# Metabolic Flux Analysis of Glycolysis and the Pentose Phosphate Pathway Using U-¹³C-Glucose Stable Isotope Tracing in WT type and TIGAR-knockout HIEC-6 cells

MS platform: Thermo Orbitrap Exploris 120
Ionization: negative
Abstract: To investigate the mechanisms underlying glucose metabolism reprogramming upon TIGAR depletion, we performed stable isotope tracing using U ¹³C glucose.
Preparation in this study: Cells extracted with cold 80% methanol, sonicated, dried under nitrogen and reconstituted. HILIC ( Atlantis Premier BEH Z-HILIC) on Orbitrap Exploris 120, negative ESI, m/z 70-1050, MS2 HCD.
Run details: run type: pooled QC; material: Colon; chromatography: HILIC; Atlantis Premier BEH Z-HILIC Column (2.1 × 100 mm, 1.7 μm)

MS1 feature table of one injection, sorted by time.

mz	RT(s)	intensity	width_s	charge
160.038	146	2.2e5	2	-
161.022	146	2.1e5	1	-
134.047	146	2.0e5	115	-
118.016	146	1.7e5	2	-
454.969	146	1.6e5	4	-
223.909	146	1.5e5	7	-
358.925	146	1.5e5	5	-
93.021	147	9.6e5	2	-
357.926	147	9.5e5	5	-
125.875	147	7.3e5	5	-
320.024	147	5.5e5	4	-
453.044	147	5.3e5	4	1
321.950	147	3.5e5	4	-
84.991	147	3.2e5	2	-
145.027	147	3.2e5	4	-
287.974	147	3.0e5	5	-
275.037	147	2.5e5	4	-
135.042	147	2.5e5	1	-
146.035	147	2.2e5	4	-
121.016	147	2.2e5	3	-
355.003	147	2.2e5	4	-
312.996	147	1.9e5	4	-
144.031	147	1.9e5	4	-
264.877	147	1.8e5	6	-
533.121	147	1.7e5	5	1
112.015	147	1.7e5	5	-
117.021	147	1.4e5	5	-
277.032	147	1.3e5	3	-
285.977	147	8.8e5	4	-
212.090	147	7.4e5	5	1
285.088	147	6.6e5	6	-
448.196	147	4.4e5	3	-
383.020	147	4.3e5	4	-
319.025	147	3.3e5	7	-
201.071	147	3.0e5	6	-
381.095	147	3.0e5	3	-
253.144	147	2.9e5	6	-
293.176	147	2.9e5	6	1
283.003	147	2.8e5	7	-
265.951	147	2.3e5	4	-
